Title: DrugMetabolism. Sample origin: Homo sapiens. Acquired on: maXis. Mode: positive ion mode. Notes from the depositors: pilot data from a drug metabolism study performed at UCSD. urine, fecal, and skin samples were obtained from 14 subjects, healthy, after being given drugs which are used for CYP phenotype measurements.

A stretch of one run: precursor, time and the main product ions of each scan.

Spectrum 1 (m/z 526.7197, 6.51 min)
|mz|I|
|-----|-----|
|80.947|2103|
|121.062|1862|
|190.904|10000|
|198.862|2345|
|208.912|2173|
|216.100|1724|
|226.952|2173|
|241.965|1552|
|295.134|1621|
|524.608|1827|

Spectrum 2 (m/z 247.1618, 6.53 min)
|mz|I|
|-----|-----|
|107.059|822|
|118.967|601|
|124.089|10000|
|125.091|2524|
|126.054|601|
|148.086|1564|
|163.969|521|
|189.958|701|
|206.141|641|

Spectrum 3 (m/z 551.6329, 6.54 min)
|mz|I|
|-----|-----|
|190.902|2120|
|298.346|949|
|302.816|1392|
|344.769|981|
|381.177|1044|
|382.328|1012|
|548.384|886|
|549.330|886|
|549.385|1044|
|551.632|10000|

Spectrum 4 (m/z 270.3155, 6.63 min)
|mz|I|
|-----|-----|
|124.083|829|
|147.007|1270|
|186.219|725|
|201.053|648|
|208.007|829|
|214.117|958|
|268.252|544|
|270.318|10000|

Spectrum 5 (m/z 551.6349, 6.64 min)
|mz|I|
|-----|-----|
|208.911|1075|
|258.932|1110|
|279.254|1182|
|284.817|1146|
|324.810|1254|
|338.996|1146|
|378.744|1218|
|389.156|1110|
|548.617|1254|
|551.630|10000|

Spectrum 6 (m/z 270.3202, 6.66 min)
|mz|I|
|-----|-----|
|85.101|733|
|139.988|668|
|158.013|453|
|217.134|517|
|254.248|1250|
|270.316|10000|

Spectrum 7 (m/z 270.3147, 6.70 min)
|mz|I|
|-----|-----|
|166.982|10000|
|186.193|8394|

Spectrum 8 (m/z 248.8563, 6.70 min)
|mz|I|
|-----|-----|
|80.947|3325|
|90.979|860|
|124.088|10000|
|125.091|1628|
|165.169|407|
|189.113|611|
|206.138|565|
|207.143|634|
|247.172|769|

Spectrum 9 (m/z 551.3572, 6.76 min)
|mz|I|
|-----|-----|
|80.950|5374|
|224.868|4778|
|298.349|4778|
|323.124|6270|
|381.129|6122|
|421.245|4778|
|477.020|4478|
|493.996|4778|
|549.478|5374|
|551.361|10000|

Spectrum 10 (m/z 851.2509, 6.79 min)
|mz|I|
|-----|-----|
|297.084|3010|
|299.064|2474|
|341.032|2742|
|355.068|10000|
|356.072|4014|
|359.024|2742|
|371.100|6118|
|372.107|4348|
|374.105|2610|
|429.087|2207|

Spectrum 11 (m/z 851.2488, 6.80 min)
|mz|I|
|-----|-----|
|297.083|5361|
|299.064|4189|
|341.013|2883|
|355.072|8604|
|357.065|5044|
|371.104|10000|
|429.090|4910|
|445.127|4866|
|446.122|2522|
|519.148|3064|

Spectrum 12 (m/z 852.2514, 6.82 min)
|mz|I|
|-----|-----|
|223.065|4785|
|299.076|4194|
|355.069|4517|
|356.071|8281|
|357.066|5698|
|359.031|5483|
|371.102|10000|
|372.108|3818|
|429.091|6289|
|445.128|4087|

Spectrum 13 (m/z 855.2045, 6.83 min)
|mz|I|
|-----|-----|
|80.948|2335|
|190.903|3054|
|288.821|2754|
|355.071|4431|
|356.073|2815|
|360.031|2275|
|372.102|4670|
|389.125|2754|
|438.207|2395|
|855.204|10000|

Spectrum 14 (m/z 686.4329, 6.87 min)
|mz|I|
|-----|-----|
|179.004|976|
|190.904|1982|
|216.926|1065|
|316.973|976|
|318.212|1508|
|356.073|976|
|651.637|976|
|683.426|976|
|684.372|1716|
|686.440|10000|

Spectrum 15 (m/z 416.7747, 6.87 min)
|mz|I|
|-----|-----|
|80.947|10000|
|82.946|1919|
|107.967|1177|
|119.083|1053|
|175.013|991|
|190.903|3652|
|195.952|1053|
|208.913|2136|
|336.258|1238|
|356.149|1083|

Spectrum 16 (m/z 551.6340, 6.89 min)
|mz|I|
|-----|-----|
|80.948|2439|
|125.134|1205|
|160.016|994|
|197.936|1145|
|298.344|1476|
|318.659|1084|
|372.332|994|
|380.154|1025|
|513.420|964|
|551.633|10000|

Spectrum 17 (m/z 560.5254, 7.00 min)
|mz|I|
|-----|-----|
|190.923|8327|
|191.905|10000|
|208.893|7498|
|219.919|9159|
|223.068|9442|
|342.776|9442|
|344.765|9159|
|350.962|9159|
|452.718|8884|
|558.441|9442|

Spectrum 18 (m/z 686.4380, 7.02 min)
|mz|I|
|-----|-----|
|190.902|10000|
|217.926|6722|
|237.264|4752|
|252.881|7541|
|269.866|5575|
|344.221|7706|
|354.760|9670|
|401.892|5245|
|501.248|4590|
|683.417|4590|

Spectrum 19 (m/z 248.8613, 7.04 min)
|mz|I|
|-----|-----|
|80.948|4827|
|107.058|649|
|107.967|696|
|124.089|10000|
|125.091|1114|
|149.084|511|
|165.108|534|
|247.137|789|

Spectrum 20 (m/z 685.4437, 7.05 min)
|mz|I|
|-----|-----|
|119.086|489|
|158.966|575|
|212.844|603|
|317.217|603|
|352.798|546|
|436.916|546|
|497.003|575|
|642.185|517|
|683.351|718|
|685.435|10000|

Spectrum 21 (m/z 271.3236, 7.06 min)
|mz|I|
|-----|-----|
|186.220|7037|
|251.885|5187|
|254.251|10000|
|271.322|8337|

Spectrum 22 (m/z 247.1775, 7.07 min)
|mz|I|
|-----|-----|
|80.948|402|
|124.087|10000|
|125.086|2021|
|148.088|378|
|149.092|414|
|165.115|638|
|206.142|1088|
|206.902|390|
|230.138|402|
|240.883|378|

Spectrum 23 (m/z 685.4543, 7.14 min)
|mz|I|
|-----|-----|
|101.070|7709|
|184.980|7083|
|206.901|7913|
|209.915|7083|
|266.871|6874|
|341.013|8330|
|347.260|10000|
|349.145|7500|
|358.069|7500|
|413.001|7083|

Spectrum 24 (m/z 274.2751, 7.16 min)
|mz|I|
|-----|-----|
|88.082|1063|
|122.067|1312|
|156.997|1219|
|170.094|1000|
|206.890|1406|
|217.917|1063|
|251.856|750|
|255.247|812|
|274.278|10000|

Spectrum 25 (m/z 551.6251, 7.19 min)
|mz|I|
|-----|-----|
|90.978|907|
|135.078|907|
|179.063|1402|
|190.907|1209|
|196.868|1649|
|285.347|962|
|298.345|1924|
|343.238|1402|
|549.472|989|
|551.627|10000|

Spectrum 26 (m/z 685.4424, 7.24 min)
|mz|I|
|-----|-----|
|148.953|305|
|190.899|329|
|226.087|393|
|348.214|329|
|348.777|417|
|438.183|321|
|517.393|417|
|602.259|305|
|627.449|321|
|685.440|10000|

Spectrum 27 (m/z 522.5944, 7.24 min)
|mz|I|
|-----|-----|
|90.978|1371|
|190.968|1182|
|200.953|1158|
|201.026|922|
|208.911|1088|
|252.039|804|
|290.855|922|
|432.949|1324|
|503.410|851|
|522.595|10000|

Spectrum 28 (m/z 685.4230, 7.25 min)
|mz|I|
|-----|-----|
|140.069|5926|
|190.900|10000|
|330.850|7037|
|343.008|6109|
|376.236|8701|
|421.825|7220|
|428.750|6667|
|468.825|7220|
|514.185|7960|
|535.280|6109|

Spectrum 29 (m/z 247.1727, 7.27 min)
|mz|I|
|-----|-----|
|80.948|1512|
|82.945|529|
|124.063|514|
|124.086|10000|
|125.087|1271|
|148.088|1210|
|151.956|469|
|189.113|847|
|194.867|666|
|240.876|499|

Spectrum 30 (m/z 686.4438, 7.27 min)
|mz|I|
|-----|-----|
|158.963|950|
|221.093|775|
|318.206|725|
|341.869|750|
|344.774|900|
|353.250|775|
|379.869|775|
|659.448|950|
|684.528|1125|
|686.438|10000|

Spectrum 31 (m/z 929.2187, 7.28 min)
|mz|I|
|-----|-----|
|299.058|1621|
|355.070|4324|
|356.068|4460|
|357.067|1588|
|371.103|3074|
|372.104|4629|
|373.095|2162|
|431.088|1722|
|927.259|3242|
|929.222|10000|

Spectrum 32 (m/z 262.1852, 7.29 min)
|mz|I|
|-----|-----|
|124.087|1646|
|134.998|1149|
|149.062|1273|
|189.093|1087|
|190.115|590|
|233.902|1740|
|257.886|528|
|262.183|10000|

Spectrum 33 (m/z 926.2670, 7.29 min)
|mz|I|
|-----|-----|
|285.012|1906|
|355.073|6450|
|356.066|1802|
|357.072|2428|
|371.106|10000|
|372.104|3159|
|429.088|1619|
|445.124|2559|
|447.119|2063|
|651.151|1541|

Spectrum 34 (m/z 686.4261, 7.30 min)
|mz|I|
|-----|-----|
|208.890|10000|
|216.923|8208|
|218.922|6412|
|330.856|9491|
|403.172|8717|
|589.934|8717|
|624.943|8975|
|638.253|7950|
|651.225|9233|
|684.451|6667|

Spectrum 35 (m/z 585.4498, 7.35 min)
|mz|I|
|-----|-----|
|80.948|10000|
|135.002|2575|
|184.889|2647|
|197.102|3310|
|242.850|2575|
|251.862|2427|
|321.102|2868|
|327.335|2647|
|392.350|2795|
|462.977|2868|

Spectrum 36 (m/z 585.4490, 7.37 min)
|mz|I|
|-----|-----|
|80.949|2323|
|191.901|817|
|200.863|817|
|236.931|882|
|259.058|796|
|298.278|925|
|316.879|753|
|354.273|839|
|568.904|796|
|585.447|10000|

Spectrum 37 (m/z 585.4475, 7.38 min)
|mz|I|
|-----|-----|
|80.948|1189|
|133.979|1119|
|226.951|1294|
|247.905|1259|
|288.959|1364|
|369.784|1189|
|424.873|1294|
|438.431|1433|
|446.820|1154|
|585.447|10000|

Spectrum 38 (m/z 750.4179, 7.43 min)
|mz|I|
|-----|-----|
|175.037|1074|
|216.927|1107|
|226.960|1040|
|253.063|1141|
|449.839|1644|
|709.384|10000|
|710.388|5806|
|711.394|5469|
|712.360|1107|
|712.384|1913|

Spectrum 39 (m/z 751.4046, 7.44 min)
|mz|I|
|-----|-----|
|158.964|1425|
|216.924|1666|
|218.914|1302|
|473.149|1333|
|693.348|1788|
|709.375|10000|
|710.381|3667|
|711.374|8149|
|712.376|3000|
|712.431|1606|

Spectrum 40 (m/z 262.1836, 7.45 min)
|mz|I|
|-----|-----|
|80.952|886|
|109.102|714|
|119.050|1057|
|124.096|1028|
|146.940|771|
|149.060|800|
|150.097|685|
|175.117|886|
|220.165|1086|
|262.181|10000|

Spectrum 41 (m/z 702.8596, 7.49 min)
|mz|I|
|-----|-----|
|226.955|10000|
|252.874|1454|
|282.897|716|
|362.928|1744|
|430.896|1163|
|430.921|1700|
|498.909|939|
|504.757|649|
|566.888|739|
|642.749|693|

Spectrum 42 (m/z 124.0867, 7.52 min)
|mz|I|
|-----|-----|
|83.063|1091|
|102.944|597|
|115.952|699|
|116.936|370|
|116.972|3765|
|124.088|10000|
